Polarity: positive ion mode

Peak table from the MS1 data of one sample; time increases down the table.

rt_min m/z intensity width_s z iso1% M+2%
2.66 195.125 2.2e1 3 - - -
2.66 186.959 1.9e1 5 - - -
2.66 184.997 5.1e0 5 - - -
2.66 433.191 5.1e0 5 - - -
2.66 107.072 5.1e0 3 - - -
2.67 111.020 1.4e1 16 - - -
2.71 115.966 8.9e0 6 - - -
2.71 100.509 8.1e0 4 - - -
2.72 155.004 2.3e1 7 - - -
2.72 186.959 1.7e1 5 - - -
2.72 193.934 6.1e0 4 - - -
2.73 130.011 8.3e0 4 - - -
2.74 102.092 2.7e1 7 - - -
2.74 111.017 1.2e1 5 - - -
2.75 142.969 1.1e1 6 - - -
2.76 110.020 7.1e0 7 - - -
2.77 274.190 1.2e1 4 - - -
2.77 244.996 6.1e0 6 - - -
2.78 243.139 2.2e1 4 - - -
2.80 128.953 2.1e1 3 - - -
2.81 130.015 7.1e0 5 - - -
2.82 158.962 4.7e1 4 - - -
2.82 139.967 8.1e0 3 - - -
2.82 236.932 6.1e0 5 - - -
2.82 158.007 1.8e1 7 - - -
2.83 130.972 3.1e1 12 - - -
2.84 185.994 1.3e1 6 - - -
2.84 111.023 1.3e1 7 - - -
2.84 111.984 9.1e0 4 - - -
2.84 142.968 9.1e0 6 - - -
2.85 132.108 2.6e1 2 - - -
2.87 189.125 2.4e1 3 - - -
2.88 145.934 1.4e1 4 - - -
2.89 231.169 3.5e1 3 - - -
2.90 128.956 3.3e1 10 - - -
2.91 360.221 2.1e1 3 - - -
2.91 184.994 5.1e0 3 - - -
2.91 156.962 5.1e0 3 - - -
2.92 102.092 1.8e1 6 - - -
2.92 112.020 1.0e1 8 - - -
2.92 117.934 5.1e0 4 - - -
2.93 114.973 1.3e1 7 - - -
2.93 102.011 6.1e0 6 - - -
2.93 135.104 3.0e1 3 - - -
2.94 111.020 1.8e1 19 - - -
2.96 117.940 7.1e0 2 - - -
2.98 201.008 1.1e1 4 - - -
2.98 130.012 8.1e0 6 - - -
2.99 112.019 1.0e1 3 - - -
3.00 102.013 6.1e0 5 - - -
3.01 146.063 1.1e1 2 - - -
3.03 130.970 2.9e1 3 - - -
3.04 155.002 2.7e1 8 - - -
3.04 302.215 2.4e1 2 - - -
3.06 206.047 1.3e1 5 - - -
3.08 130.968 3.1e1 4 - - -
3.08 115.965 1.0e1 8 - - -
3.09 229.157 4.2e1 6 - - -
3.09 128.954 3.0e1 14 - - -
3.11 110.018 8.1e0 8 - - -
3.12 102.094 2.2e1 12 - - -
3.12 171.154 5.1e0 5 - - -
3.13 128.957 2.8e1 13 - - -
3.13 117.941 7.1e0 3 - - -
3.14 114.971 1.2e1 15 - - -
3.15 110.023 9.7e0 4 - - -
3.16 102.016 8.1e0 5 - - -
3.18 158.009 1.9e1 8 - - -
3.19 112.021 9.1e0 2 - - -
3.20 206.107 4.2e1 2 - - -
3.20 146.065 3.1e1 3 - - -
3.20 111.985 9.1e0 7 - - -
3.20 100.506 8.1e0 6 - - -
3.21 155.005 2.6e1 3 - - -
3.21 158.090 5.1e0 4 - - -
3.22 483.050 3.1e1 3 - - -
3.22 249.081 2.0e1 2 - - -
3.26 111.021 2.5e1 20 - - -
3.28 143.047 5.1e0 3 - - -
3.29 155.004 3.4e1 24 - - -
3.29 102.094 2.0e1 18 - - -
3.31 142.969 9.0e0 7 - - -
3.32 110.022 1.7e1 3 - - -
3.32 117.967 5.1e0 6 - - -
3.33 261.150 4.8e1 2 - - -
3.33 447.237 5.1e0 4 - - -
3.34 757.223 3.2e1 4 - - -
3.35 115.966 9.1e0 5 - - -
3.35 605.187 6.1e0 4 - - -
3.36 730.181 3.2e1 4 - - -
3.36 112.019 1.0e1 7 - - -
3.37 100.508 6.1e0 6 - - -
3.37 128.955 2.6e1 4 - - -
3.38 599.172 1.3e1 4 - - -
3.38 433.233 7.1e0 4 - - -
3.39 208.947 6.1e0 6 - - -
3.41 201.012 1.5e1 4 - - -
3.42 147.053 2.1e1 4 - - -
3.42 100.511 7.1e0 4 - - -
3.42 110.018 1.3e1 5 - - -
3.43 130.970 3.1e1 35 - - -
3.43 503.229 6.9e0 2 - - -
3.45 112.016 1.1e1 7 - - -
3.45 117.938 8.1e0 5 - - -
3.45 130.010 7.1e0 6 - - -
3.46 185.989 1.4e1 5 - - -
3.46 114.971 9.4e0 8 - - -
3.47 128.952 3.2e1 12 - - -
3.48 279.149 1.5e1 2 - - -
3.48 158.005 2.0e1 9 - - -
3.48 143.961 1.0e1 7 - - -
3.48 473.262 1.0e1 5 - - -
3.49 143.965 1.0e1 5 - - -
3.50 115.971 1.2e1 6 - - -
3.50 112.965 1.0e1 4 - - -
3.51 182.981 1.1e1 6 - - -
3.53 457.119 1.8e1 2 - - -
3.54 185.985 1.1e1 7 - - -
3.57 158.009 1.5e1 4 - - -
3.58 436.179 2.4e1 9 - - -
3.58 102.012 6.1e0 3 - - -
3.59 154.999 2.5e1 5 - - -
3.60 693.083 2.2e1 4 - - -
3.60 609.114 1.3e1 3 - - -
3.60 544.051 5.1e0 3 - - -
3.61 579.132 3.5e1 4 - - -
3.63 102.018 6.1e0 5 - - -
3.64 186.962 2.3e1 18 - - -
3.64 328.233 7.1e0 3 - - -
3.65 107.072 6.1e0 5 - - -
3.66 449.115 4.1e1 3 - - -
3.66 102.091 2.3e1 13 - - -
3.67 467.127 4.1e1 4 - - -
3.67 100.506 1.1e1 6 - - -
3.69 102.012 6.9e0 9 - - -
3.69 130.006 6.1e0 5 - - -
3.70 115.962 8.1e0 3 - - -
3.71 100.513 1.0e1 5 - - -
3.75 236.948 9.1e0 4 - - -
3.75 111.979 8.1e0 8 - - -
3.76 408.189 3.4e1 2 - - -
3.77 155.002 1.9e1 3 - - -
3.78 265.160 4.5e1 3 - - -
3.79 128.954 2.7e1 11 - - -
3.80 338.556 2.9e1 3 - - -
3.80 406.177 1.7e1 4 - - -
3.80 100.509 1.1e1 6 - - -
3.80 724.037 9.1e0 3 - - -
3.81 114.973 1.3e1 18 - - -
3.81 615.130 6.1e0 2 - - -
3.81 603.146 2.8e1 5 - - -
3.81 681.074 2.4e1 4 - - -
3.81 102.013 1.0e1 4 - - -
3.84 130.971 3.2e1 19 - - -
3.84 102.094 2.0e1 9 - - -
3.86 139.965 1.1e1 4 - - -
3.86 563.147 4.1e1 3 - - -
3.86 1161.287 3.9e1 3 - - -
3.86 579.138 3.9e1 6 - - -
3.86 115.966 1.6e1 4 - - -
3.86 319.049 1.0e1 3 - - -
3.87 422.161 3.6e1 2 - - -
3.87 600.115 3.2e1 2 - - -
3.88 592.118 3.9e1 3 - - -
3.89 155.002 2.5e1 4 - - -
3.89 568.536 1.3e1 4 - - -
3.90 145.936 7.1e0 6 - - -
3.91 111.985 1.1e1 4 - - -
3.91 112.017 1.1e1 6 - - -
3.91 154.965 8.1e0 3 - - -
3.91 169.055 7.0e0 3 - - -
3.92 667.098 3.9e1 4 - - -
3.92 644.170 3.2e1 2 - - -
3.94 139.962 6.1e0 3 - - -
3.96 110.019 1.3e1 12 - - -
3.97 727.214 2.9e1 3 - - -
3.97 102.093 2.4e1 12 - - -
3.97 102.017 1.0e1 8 - - -
3.98 422.166 2.7e1 4 - - -
3.99 201.011 1.5e1 4 - - -
4.00 632.628 1.5e1 3 - - -
4.00 139.966 1.2e1 4 - - -
4.00 100.509 9.1e0 7 - - -
4.00 182.953 7.1e0 6 - - -
4.01 128.953 3.8e1 18 - - -
4.02 130.969 3.1e1 9 - - -
4.03 127.081 1.3e1 5 - - -
4.04 272.113 2.2e1 2 - - -
4.04 102.026 8.0e0 5 - - -
4.04 142.958 5.2e0 2 - - -
4.05 451.123 3.5e1 2 - - -
4.05 130.012 7.1e0 5 - - -
4.05 171.990 6.1e0 4 - - -
4.06 433.113 3.3e1 3 - - -
4.06 548.161 2.0e1 2 - - -
4.06 664.077 1.7e1 3 - - -
4.09 787.238 2.8e1 3 - - -
4.09 185.988 1.0e1 8 - - -
4.10 186.960 2.4e1 5 - - -
4.10 610.286 2.2e1 5 - - -
